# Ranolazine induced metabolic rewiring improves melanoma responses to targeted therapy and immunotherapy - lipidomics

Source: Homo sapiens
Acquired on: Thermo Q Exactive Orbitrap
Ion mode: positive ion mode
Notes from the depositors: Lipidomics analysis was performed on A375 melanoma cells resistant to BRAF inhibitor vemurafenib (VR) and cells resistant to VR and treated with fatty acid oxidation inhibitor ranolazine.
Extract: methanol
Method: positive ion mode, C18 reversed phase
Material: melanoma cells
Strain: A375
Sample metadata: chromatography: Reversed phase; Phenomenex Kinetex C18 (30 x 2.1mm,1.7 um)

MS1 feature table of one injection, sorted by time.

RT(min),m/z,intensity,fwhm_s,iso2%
2.97,827.6374,2.4e5,6,-
2.97,854.6692,2.3e5,11,-
2.97,1470.0827,2.1e5,10,-
2.97,1448.0998,1.7e5,11,-
2.97,361.2736,1.7e5,17,-
2.97,534.5244,1.6e5,6,-
2.97,888.6490,1.5e5,7,-
2.97,197.1518,1.4e5,12,-
2.97,861.7032,1.3e5,10,-
2.97,876.6565,1.3e5,7,-
2.97,241.2164,1.1e5,191,-
2.99,610.1840,3.1e5,7,-
2.99,611.1849,2.4e5,4,-
2.99,1496.0917,2.3e5,10,-
2.99,624.6418,1.8e5,5,-
2.99,552.5351,1.7e5,7,-
2.99,1109.7731,1.6e5,7,-
2.99,354.2852,1.6e5,74,-
2.99,784.6174,1.4e5,6,-
3.01,806.6697,1.5e5,7,-
3.01,878.6685,9.1e4,7,-
3.01,418.2434,7.6e4,10,-
3.03,831.6779,1.2e5,6,-
3.05,550.6289,2.9e5,6,-
3.05,890.6635,2.0e5,9,-
3.05,1476.1365,1.2e5,9,-
3.07,835.6676,2.5e5,8,-
3.07,874.6974,2.3e5,9,-
3.07,684.2038,2.0e5,10,-
3.07,839.6990,2.0e5,6,-
3.07,282.2791,1.9e5,16,-
3.07,685.2051,1.8e5,6,-
3.07,449.3376,9.7e4,6,-
3.07,433.2545,7.7e4,11,-
3.09,636.5566,2.4e5,8,-
3.09,960.7335,1.8e5,6,-
3.09,807.6441,1.6e5,19,-
3.09,461.2871,1.1e5,19,-
3.11,285.2425,1.9e5,13,-
3.11,624.2365,1.8e5,18,-
3.11,475.3014,9.2e4,11,-
3.13,311.2582,1.8e5,14,-
3.13,832.6209,1.8e5,6,-
3.13,491.2969,9.6e4,11,-
3.13,299.2586,7.4e4,31,-
3.15,808.6214,3.0e5,6,-
3.15,876.6846,2.5e5,6,-
3.15,704.6672,2.4e5,5,-
3.15,565.5205,2.3e5,6,-
3.15,784.6232,2.2e5,5,-
3.15,327.2896,1.1e5,8,-
3.17,608.5982,3.0e5,5,-
3.17,878.6999,2.7e5,6,-
3.17,547.4729,2.7e5,8,-
3.17,804.6398,2.4e5,5,-
3.17,828.6869,2.3e5,14,-
3.17,918.6945,2.1e5,8,-
3.17,590.5878,1.6e5,5,-
3.17,1400.9690,1.2e5,5,-
3.20,681.6027,2.6e5,4,-
3.20,920.7099,2.6e5,5,-
3.20,664.5874,2.2e5,5,-
3.20,1392.9891,2.0e5,6,-
3.20,1425.9782,1.6e5,6,-
3.20,698.2558,1.1e5,12,-
3.20,664.6978,1.0e5,5,-
3.22,1401.9804,2.9e5,5,-
3.22,572.5618,2.0e5,5,-
3.22,735.7351,1.7e5,5,-
3.22,884.7110,1.6e5,6,-
3.22,854.6989,1.6e5,8,-
3.22,563.5407,1.5e5,5,-
3.24,804.6830,2.7e5,11,-
3.24,1454.0102,2.1e5,6,-
3.24,843.7327,1.6e5,5,-
3.24,550.4922,1.1e5,6,-
3.26,662.6453,2.5e5,5,-
3.26,840.7293,2.3e5,5,-
3.26,589.5199,2.2e5,6,-
3.26,1403.9946,1.7e5,6,-
3.28,1456.0245,2.6e5,5,55
3.28,1461.0507,1.7e5,6,-
3.28,439.2668,7.6e4,10,-
3.30,676.6609,2.9e5,4,-
3.30,591.5356,1.7e5,13,-
3.30,694.6356,1.6e5,4,-
3.30,614.6236,1.4e5,10,-
3.30,886.7260,1.1e5,6,-
3.32,221.2226,1.8e5,44,-
3.32,699.5965,1.7e5,5,-
3.32,646.6504,1.6e5,4,-
3.32,832.7136,1.2e5,9,-
3.34,269.2269,2.8e5,8,-
3.34,926.7579,1.1e5,8,-
3.37,678.6767,2.2e5,4,-
3.37,722.6666,1.7e5,5,-
3.37,661.6142,1.2e5,5,-
3.37,660.6658,1.1e5,4,-
3.37,423.3840,7.4e4,7,-
3.41,969.8365,2.0e5,8,-
3.41,262.1655,4.5e4,8,-
3.43,425.3997,9.9e4,8,-
3.43,154.0866,3.7e4,8,-
3.43,191.1435,3.6e4,7,-
3.45,399.1786,6.2e4,9,-
3.45,228.1600,4.4e4,9,-
3.45,183.1384,4.3e4,9,-
3.45,341.1595,4.2e4,8,-
3.45,327.2173,4.1e4,7,-
3.45,352.1974,4.0e4,7,-
3.48,726.6971,2.4e5,8,-
3.48,197.0813,1.2e5,10,-
3.48,179.1434,5.4e4,11,-
3.48,199.1697,5.1e4,12,-
3.48,132.1438,4.6e4,11,-
3.48,419.2633,4.3e4,9,-
3.48,195.1233,3.8e4,7,-
3.48,362.1816,3.8e4,8,-
3.50,818.7243,2.8e5,6,-
3.50,868.7399,1.6e5,8,-
3.50,780.7083,1.6e5,5,-
3.50,520.5097,6.8e4,5,-
3.52,844.7394,2.6e5,8,-
3.52,437.2737,5.9e4,10,-
3.52,241.1075,5.1e4,12,-
3.54,920.7698,1.6e5,5,-
3.54,1051.9145,1.5e5,6,-
3.54,712.6034,1.2e5,5,-
3.54,832.7408,1.1e5,5,-
3.54,409.3835,1.1e5,5,-
3.54,495.4416,8.0e4,5,-
3.56,484.2703,2.9e5,86,-
3.56,910.7857,2.7e5,8,-
3.56,782.7226,2.3e5,6,-
3.56,702.6185,2.1e5,5,-
3.56,251.1645,1.9e5,105,-
3.56,521.4567,1.4e5,6,-
3.56,813.6839,1.4e5,17,-
3.56,185.1175,1.1e5,114,-
3.56,223.1332,1.1e5,105,-
3.56,135.0807,1.1e5,100,-
3.56,304.1759,1.1e5,96,-
3.56,271.1544,9.8e4,109,-
3.56,201.1125,9.4e4,19,-
3.56,147.1575,8.8e4,28,-
3.56,339.1809,8.6e4,95,-
3.56,323.1858,8.4e4,22,-
3.56,383.2434,7.9e4,13,-
3.56,139.1232,7.6e4,26,-
3.56,278.1603,7.4e4,18,-
3.58,699.6047,2.1e5,6,-
3.58,418.2594,2.0e5,104,-
3.58,141.0912,1.6e5,107,-
3.58,1053.9296,1.5e5,5,-
3.58,348.2022,1.3e5,100,-
3.58,265.1437,1.2e5,106,-
3.58,390.2125,1.1e5,95,-
3.58,210.1208,8.3e4,87,-
3.60,563.5036,2.7e5,6,-
3.60,941.8313,2.7e5,5,-
3.60,601.5189,2.2e5,6,-
3.60,378.2122,1.7e5,99,-
3.60,478.3894,1.7e5,18,-
3.60,488.3223,1.2e5,14,-
3.60,476.2857,1.1e5,15,-
3.60,518.3329,1.0e5,14,-
3.60,151.1120,9.8e4,95,-
3.60,320.2072,9.7e4,87,-
3.60,205.1227,9.2e4,90,-
3.60,161.0963,9.2e4,95,-
3.60,388.2696,9.2e4,34,-
3.60,416.3008,9.1e4,17,-
3.60,299.1495,9.0e4,93,-
3.60,279.2323,8.9e4,62,-
3.60,472.3274,8.7e4,26,-
3.60,436.2549,8.6e4,39,-
3.60,395.3889,8.4e4,40,-
3.60,416.2647,8.2e4,81,-
3.60,526.3183,7.7e4,83,-
3.63,972.8950,3.1e5,8,-
3.63,591.5355,2.9e5,6,-
3.63,203.1796,2.6e5,9,-
3.63,233.2265,2.4e5,9,-
3.63,273.2576,2.4e5,8,-
3.63,137.0963,2.3e5,106,-
3.63,135.1169,2.2e5,11,-
3.63,229.1952,2.2e5,8,-
3.63,247.2421,2.1e5,10,-
3.63,189.1639,1.9e5,11,-
3.63,196.1335,1.8e5,115,-
3.63,159.1169,1.7e5,14,-
3.63,381.3516,1.7e5,9,-
3.63,476.3218,1.5e5,11,-
3.63,311.1857,1.4e5,102,-
3.63,163.1482,1.3e5,13,-
3.63,177.1277,1.2e5,104,-
3.63,251.1282,1.1e5,91,-
3.63,374.2177,1.1e5,92,-
3.63,245.2264,1.1e5,8,-
3.63,474.3436,1.1e5,15,-
